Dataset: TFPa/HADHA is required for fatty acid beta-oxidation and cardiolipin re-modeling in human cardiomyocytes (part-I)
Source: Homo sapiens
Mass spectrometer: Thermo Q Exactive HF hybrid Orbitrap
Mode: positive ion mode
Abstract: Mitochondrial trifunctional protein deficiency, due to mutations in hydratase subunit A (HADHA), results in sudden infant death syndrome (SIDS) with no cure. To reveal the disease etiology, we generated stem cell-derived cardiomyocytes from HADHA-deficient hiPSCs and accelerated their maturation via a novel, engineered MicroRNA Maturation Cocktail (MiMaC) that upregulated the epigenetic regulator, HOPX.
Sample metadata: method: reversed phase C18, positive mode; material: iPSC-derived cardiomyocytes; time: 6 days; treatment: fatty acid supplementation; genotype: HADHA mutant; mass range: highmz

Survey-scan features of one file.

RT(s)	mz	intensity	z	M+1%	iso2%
574	1588.4118	4.2e4	-	-	-
574	1707.3393	3.9e4	2	109	-
574	1584.9135	3.7e4	-	-	-
574	1636.8757	2.1e5	-	-	-
574	1511.4825	1.9e5	-	-	-
574	1550.9385	1.6e5	-	-	-
574	1662.8926	1.3e5	-	-	-
574	1580.4241	1.3e5	-	-	-
574	1592.4274	1.2e5	-	-	-
574	1617.9087	8.6e4	-	-	-
574	1547.9737	8.2e4	-	-	-
574	1621.4049	7.7e4	1	82	-
574	1551.4414	7.7e4	-	-	-
574	1740.4764	7.4e4	-	-	-
574	1500.4834	7.4e4	-	-	-
574	1650.8866	6.5e4	-	-	-
574	1742.4749	6.2e4	1	78	45
574	1557.9268	5.9e4	2	100	-
574	1529.9278	5.3e4	-	-	-
574	1656.8549	5.2e4	-	-	-
574	1630.8542	4.8e4	-	-	-
574	1590.4118	4.5e4	-	-	-
574	1667.8634	4.4e4	-	-	-
574	1618.3929	4.4e4	-	-	-
574	1541.4494	4.3e4	-	-	-
574	1632.8561	4.2e4	-	-	-
574	1680.3620	4.2e4	-	-	-
574	1716.8253	4.1e4	-	-	-
574	1782.8021	4.1e4	-	-	-
574	1837.7675	4.0e4	-	-	-
574	1616.3826	3.9e4	-	-	-
574	1671.8381	3.9e4	-	-	-
574	1775.7889	3.9e4	-	-	-
574	1736.8163	3.7e4	1	112	-
574	1662.3764	3.7e4	-	-	-
574	1643.8793	3.6e4	-	-	-
574	1681.8561	3.4e4	-	-	-
574	1541.9540	3.4e4	-	-	-
574	1647.3791	3.4e4	-	-	-
574	1685.8487	3.3e4	-	-	-
575	1600.9133	3.9e4	-	-	-
575	1678.3544	3.4e4	-	-	-
575	1741.4756	5.9e4	-	-	-
575	1530.9496	3.6e4	-	-	-
575	1522.4735	1.8e5	-	-	-
575	1663.8951	1.1e5	1	83	-
575	1591.9273	1.0e5	-	-	-
575	1563.9491	7.1e4	-	-	-
575	1561.9406	6.7e4	-	-	-
575	1530.4521	4.7e4	-	-	-
575	1649.3807	3.8e4	-	-	-
575	1695.3327	3.7e4	-	-	-
575	1527.4464	3.3e4	-	-	-
575	1202.3347	9.8e4	1	113	-
575	1534.4727	9.1e4	-	-	-
575	1563.4478	8.1e4	-	-	-
575	1534.9756	6.3e4	-	-	-
575	1698.8362	5.3e4	-	-	-
575	1739.4742	4.7e4	-	-	-
575	1679.3609	4.3e4	-	-	-
576	1512.4896	7.3e4	-	-	-
576	1722.8499	6.6e4	-	-	-
576	1752.7888	5.8e4	-	-	-
576	1559.4353	5.1e4	-	-	-
576	1677.8539	3.9e4	-	-	-
576	1511.9897	1.3e5	-	-	-
576	1533.4675	1.3e5	-	-	-
576	1562.4435	9.5e4	2	118	-
576	1593.4309	5.5e4	-	-	-
576	1539.9522	4.4e4	-	-	-
576	1605.4269	3.8e4	-	-	-
576	1499.0624	2.6e5	1	39	-
576	1605.9387	1.6e5	1	48	-
576	1533.9709	1.1e5	-	-	-
576	1523.4819	1.0e5	-	-	-
576	1720.8490	7.3e4	-	-	-
576	1587.9347	5.0e4	-	-	-
576	1707.8396	4.9e4	-	-	-
576	1667.8484	3.9e4	-	-	-
576	1705.8680	3.9e4	-	-	-
576	1781.8083	3.6e4	-	-	-
576	1454.1113	3.5e4	-	-	-
577	1723.8433	4.2e4	-	-	-
577	1512.9880	3.7e4	-	-	-
578	1504.0213	3.3e5	-	-	-
578	1535.4832	4.3e4	-	-	-
578	1545.9749	2.7e5	1	89	48
578	1604.9366	1.6e5	-	-	-
578	1721.8499	6.7e4	-	-	-
578	1524.4932	4.0e4	1	36	-
578	1604.4250	3.6e4	-	-	-
580	1472.9613	4.5e4	-	-	-
583	1530.0381	3.5e4	1	42	13
584	1528.0307	7.9e4	1	97	-
584	1523.0704	6.7e4	1	80	35
585	1507.0543	6.1e4	1	46	-
585	1550.0110	5.0e4	1	88	52
585	1571.9959	4.3e4	1	95	47
589	1471.9572	3.4e4	-	-	-
590	1447.9586	3.3e4	-	-	-
590	1451.9971	2.4e5	1	88	-
590	1431.0185	1.7e5	1	46	-
590	1473.9734	1.5e5	1	89	-
590	1496.9605	1.1e5	-	-	-
590	1449.0460	6.9e4	-	-	-
590	1425.9813	6.3e4	-	-	-
590	1403.9996	4.6e4	-	-	-
590	1421.0258	4.1e4	1	97	-
590	1553.9171	4.2e4	1	96	-
591	1430.0150	1.9e5	-	-	-
591	1447.0420	1.8e5	1	87	-
591	1405.0027	4.0e4	-	-	-
591	1555.9228	3.9e4	-	-	-
591	1495.9601	1.5e5	-	-	-
591	1426.9851	5.0e4	-	-	-
592	1581.9386	7.9e4	-	-	-
592	1705.4400	5.2e4	-	-	-
592	1679.4255	3.7e4	-	-	-
592	1806.4819	3.3e4	-	-	-
593	1664.9130	3.4e4	-	-	-
593	1499.9904	3.0e5	1	93	-
593	1521.9753	2.6e5	1	89	51
593	1579.9338	9.9e4	1	104	-
593	1637.8908	5.3e4	1	93	95
593	1582.9406	4.5e4	1	55	26
593	1730.4517	4.7e4	1	120	-
593	1704.4372	4.3e4	-	-	-
594	1640.8975	3.9e4	-	-	-
595	1482.0448	1.4e5	-	-	-
595	1499.0701	1.3e5	1	66	-
595	1606.9560	4.7e4	1	87	-
595	1628.4039	4.2e4	1	104	-
595	1756.4665	3.6e4	1	122	-
595	1276.3571	8.1e4	1	127	-
595	1279.3557	8.1e4	1	62	-
596	1547.9927	6.9e4	1	87	49
596	1504.0267	1.4e5	1	86	45
596	1483.0497	1.2e5	1	44	-
596	1278.3566	1.1e5	-	-	-
596	1501.0815	3.5e4	1	31	-
596	1526.0069	9.1e4	1	83	-
596	1654.4212	4.5e4	1	105	70
597	1681.4406	5.0e4	1	60	-
598	1680.4372	4.6e4	-	-	-
599	1706.4520	6.1e4	1	109	69
600	1732.4678	6.7e4	1	119	72
601	1758.4826	6.3e4	-	-	-
601	1760.4902	4.2e4	1	47	19
608	1427.9967	8.1e4	1	90	46
608	1406.0146	7.1e4	1	84	40
608	1423.0420	5.9e4	1	83	45
608	1449.9764	5.6e4	1	88	-
608	1471.9585	5.0e4	1	88	-
613	1268.1301	8.0e4	1	91	41
613	1454.0116	7.1e4	1	83	-
613	1502.0058	4.6e4	1	82	-
613	1242.1146	3.8e4	1	94	43
613	1523.9905	3.7e4	1	81	-
613	1480.0263	7.1e4	1	87	-
613	1432.0293	5.0e4	1	82	41
613	1449.0566	4.5e4	1	77	34
614	1354.3730	5.2e4	-	-	-
614	1350.3748	5.9e4	-	-	-
615	1351.3754	8.2e4	1	113	86
615	1836.5285	3.2e5	1	131	87
615	1784.4977	2.4e5	1	128	84
615	1862.5440	1.5e5	1	127	89
615	1758.4821	9.5e4	1	123	-
615	1458.0446	7.8e4	1	83	38
615	1484.0598	3.4e4	1	78	35
615	1475.0708	6.9e4	1	77	-
615	1294.1447	3.8e4	1	97	47
615	1888.5595	3.7e4	1	113	74
616	1682.4494	1.1e5	1	111	-
616	1451.2843	4.0e4	-	-	-
617	1708.4654	2.7e5	1	122	-
617	1450.2811	3.8e4	-	-	-
617	1734.4810	3.5e5	1	119	-
617	1606.4180	1.4e5	1	110	64
617	1320.1605	3.9e4	1	96	48
617	1477.2998	5.8e4	-	-	-
617	1609.4279	3.7e4	-	-	-
618	1476.2962	5.8e4	-	-	-
618	1478.3029	3.5e4	-	-	-
619	1760.4948	2.8e5	1	128	-
619	1653.4935	1.0e5	1	109	68
619	1217.9890	6.7e4	1	86	36
619	1627.4798	5.1e4	1	115	61
619	1502.3110	4.9e4	1	109	56
620	1244.0035	9.5e4	1	88	41
620	1701.4401	4.1e4	1	66	-
620	1609.3754	4.4e4	1	63	23
621	1608.3714	3.9e4	-	-	-
622	1787.5125	2.5e5	-	-	-
622	1679.5088	2.1e5	1	118	77
622	1812.5249	1.7e5	1	122	-
622	1270.0191	9.4e4	1	79	-
622	1794.4490	7.0e4	1	122	-
622	1752.4644	5.3e4	1	124	90
622	1726.4512	5.0e4	1	119	75
622	1768.4257	4.8e4	1	141	-
622	1852.4094	4.5e4	1	119	-
622	1469.0195	3.9e4	1	75	-
622	1634.3887	3.6e4	1	134	-
622	1826.3920	3.5e4	1	141	-
623	1757.5554	2.9e5	1	128	80
623	1880.4309	5.1e4	1	98	67
623	1878.4297	4.4e4	-	-	-
623	1939.3887	3.5e4	1	80	53
623	1848.4905	3.3e4	-	-	-
623	1734.5586	1.2e5	1	25	-
623	1820.4669	5.8e4	1	123	-
623	1906.4491	3.4e4	1	63	-
624	1879.4286	4.8e4	-	-	-
624	1823.4746	4.1e4	-	-	-
624	1838.5418	1.5e5	1	115	-
624	1783.5711	1.2e5	1	131	82
624	1865.5626	1.1e5	-	-	-
624	1760.5639	7.8e4	-	-	-
624	1778.4834	4.6e4	1	110	81
624	1938.3888	4.4e4	-	-	-
624	1847.4910	3.8e4	-	-	-
624	1864.5589	9.6e4	-	-	-
625	1866.5645	7.9e4	-	-	-
625	1296.0355	7.1e4	1	91	47
625	1890.5780	3.7e4	1	118	-
631	1424.3921	5.7e4	1	131	-
633	1750.5156	3.7e4	1	117	80
635	1762.5128	2.5e5	1	122	78
635	1866.5756	2.2e5	1	125	84
635	1736.4969	7.1e4	1	129	76
635	1809.5899	5.3e4	-	-	-
635	1776.5310	4.1e4	1	113	83
635	1835.6058	3.6e4	1	142	100
635	1810.5928	6.8e4	1	72	26
635	1783.5762	4.6e4	1	120	92
639	1892.5911	7.8e4	1	135	93
639	1322.0549	4.6e4	1	90	-
640	1712.4884	9.5e4	1	126	-
640	1746.5221	4.9e4	-	-	-
640	1220.0038	4.5e4	1	98	50
641	1246.0183	1.1e5	1	86	40
641	1726.5053	3.6e4	1	123	67
641	1636.4615	3.3e5	1	114	68
641	1759.5705	2.2e5	1	128	-
641	1785.5867	1.9e5	1	131	-
641	1631.5080	1.4e5	1	103	66
641	1734.5609	1.3e5	-	-	-
641	1811.6064	7.6e4	1	119	-
641	1720.5065	6.8e4	1	97	77
641	1778.5408	6.5e4	1	148	90
641	1752.5209	6.2e4	1	131	76
641	1454.0059	4.5e4	-	-	-
641	1678.4453	4.0e4	1	113	76
641	1469.0190	3.9e4	-	-	-
641	1822.4746	3.8e4	1	107	-
642	1730.4843	1.2e5	-	-	-
642	1746.4300	1.1e5	-	-	-
642	1480.3266	1.0e5	1	120	59
642	1704.4688	9.1e4	1	124	80
642	1830.4160	6.5e4	1	118	-
642	1804.4078	3.8e4	1	113	-
642	1864.3571	3.5e4	1	81	67
642	1848.5013	3.3e4	1	139	-
642	1749.4425	7.2e4	1	72	38
642	1688.7522	5.0e4	1	120	-
642	1661.5364	7.9e4	-	-	-
642	1716.6443	5.4e4	-	-	-
643	1806.5514	3.4e4	-	-	-
643	1509.3473	3.8e4	-	-	-
644	1804.5442	4.4e4	1	101	-
644	1798.4774	3.1e5	1	127	-
644	1319.2334	2.9e5	1	101	65
644	1772.4551	2.0e5	1	137	-
644	1532.3566	1.7e5	1	104	58
644	1506.3399	1.7e5	1	112	76
644	1827.5031	1.6e5	-	-	-
644	1731.4871	1.5e5	1	69	28
644	1293.2164	1.5e5	1	92	46
644	1782.5083	1.4e5	1	105	84
644	1714.7143	1.2e5	-	-	-
644	1858.4433	1.1e5	1	68	73
644	1869.5946	1.0e5	-	-	-
644	1741.6619	1.0e5	-	-	-
644	1740.7951	9.3e4	1	120	75
644	1808.5217	9.2e4	1	112	73
644	1714.7729	8.2e4	1	115	69
644	1829.5056	5.5e4	-	-	-
644	1887.4648	5.1e4	-	-	-
644	1366.4214	4.6e4	-	-	-
644	1470.0186	4.6e4	1	95	-
644	1945.4147	4.5e4	-	-	-
644	1540.2485	3.6e4	-	-	-
644	1449.9760	3.4e4	1	117	-
644	1756.4971	1.4e5	1	129	82
644	1838.6129	4.6e4	-	-	-
645	1824.4989	2.1e5	1	148	-
645	1843.5763	2.1e5	-	-	-
645	1856.4334	6.7e4	1	157	-
645	1835.5324	5.3e4	-	-	-
645	1854.5236	5.0e4	-	-	-
645	1915.4006	5.9e4	1	87	92
645	1861.4510	4.4e4	-	-	-
645	1828.5054	1.1e5	-	-	-
645	1452.9941	4.2e4	-	-	-
645	1834.5313	4.0e4	-	-	-
645	1535.3634	3.4e4	-	-	-
645	1826.5025	2.9e5	-	-	-
645	1765.6067	2.6e5	-	-	-
645	1882.4536	7.1e4	-	-	-
645	1940.4097	3.6e4	-	-	-
646	1501.4092	1.7e5	1	71	36
646	1498.4101	9.5e4	-	-	-
646	1741.2466	4.5e4	-	-	-
646	1836.5364	4.2e4	-	-	-
646	1499.4117	1.5e5	-	-	-
646	1850.5134	1.2e5	1	139	-
646	1883.4608	9.7e4	1	118	104
646	1558.3695	7.2e4	1	119	81
646	1910.4769	7.0e4	1	85	64
646	1324.1872	6.5e4	1	109	69
646	1941.4141	5.9e4	1	117	104
646	1968.4342	4.9e4	1	103	-
646	1298.1709	4.8e4	1	102	-
646	1908.4723	4.5e4	-	-	-
646	1785.5137	4.1e4	-	-	-
646	1877.5357	4.1e4	1	95	-
646	1971.4373	3.5e4	-	-	-
646	1456.0179	3.5e4	1	62	-
647	1813.6164	1.6e5	-	-	-
647	1500.4104	2.0e5	-	-	-
647	1815.6223	1.5e5	-	-	-
647	1797.5711	1.1e5	-	-	-
647	1909.4790	7.2e4	-	-	-
647	1970.4326	5.3e4	-	-	-
647	1504.4065	3.8e4	-	-	-
647	1913.4824	3.4e4	-	-	-
647	1777.5641	3.5e4	-	-	-
648	1299.0542	8.8e4	1	48	-
648	1895.6076	5.4e4	-	-	-
648	1814.6190	1.9e5	-	-	-
648	1748.5340	7.0e4	1	122	-
648	1800.5742	5.3e4	1	124	94
648	1298.0507	9.8e4	-	-	-
648	1272.0355	8.4e4	1	79	43
648	1774.5514	8.1e4	1	120	83
648	1722.5165	4.9e4	1	106	-
648	1894.6090	3.9e4	-	-	-
650	1755.5398	3.5e4	-	-	-
651	1698.5169	3.9e4	-	-	-
651	1781.5607	3.5e4	-	-	-
653	1699.5208	4.2e4	1	72	29
653	1873.6160	1.8e5	-	-	-
653	1759.5756	1.2e5	1	125	-
653	1839.6363	8.0e4	1	120	86
653	1733.5603	4.9e4	1	104	-
653	1324.0681	4.9e4	1	90	-
653	1865.6528	6.2e4	-	-	-
654	1724.5330	6.1e4	1	132	-
654	1785.5911	3.0e5	1	120	81
654	1811.6073	2.0e5	-	-	-
654	1813.6152	1.9e5	-	-	-
654	1896.6222	1.9e5	-	-	-
654	1898.6290	1.7e5	-	-	-
654	1727.5980	9.6e4	-	-	-
654	1866.6548	8.1e4	1	74	-
654	1874.6200	6.2e4	-	-	-
654	1754.5381	3.4e4	-	-	-
655	1812.6105	2.5e5	-	-	-
655	1897.6255	2.5e5	-	-	-
655	1777.5691	1.1e5	1	64	27
655	1750.5501	9.7e4	1	118	72
655	1726.5892	9.4e4	-	-	-
655	1899.6327	8.1e4	1	39	-
655	1728.6066	6.3e4	1	42	-
655	1780.5443	5.5e4	1	95	63
655	1832.5903	3.8e4	-	-	-
655	1807.5651	6.0e4	1	71	34
655	1691.5501	4.0e4	1	122	72
655	1266.0707	3.5e4	1	47	-
655	1776.5656	8.7e4	-	-	-
655	1802.5800	4.9e4	1	106	72
655	1806.5641	4.5e4	-	-	-
655	1922.6390	3.5e4	1	130	92
655	1833.5939	4.5e4	-	-	-
655	1265.0669	4.4e4	-	-	-
658	1300.1933	5.2e4	1	111	-
660	1574.4323	8.7e4	-	-	-
661	1575.4320	7.5e4	-	-	-
661	1572.4322	4.7e4	-	-	-
661	1577.4306	3.7e4	1	61	34
662	1573.4335	7.1e4	-	-	-
662	1576.4307	5.6e4	-	-	-
664	1794.5737	1.0e5	1	155	-
664	1769.5530	6.2e4	-	-	-
665	1820.5849	1.4e5	1	120	-
665	1846.6011	9.5e4	1	133	-
665	1872.6222	7.4e4	1	129	-
665	1248.0344	6.0e4	1	100	41
665	1899.6424	5.7e4	-	-	-
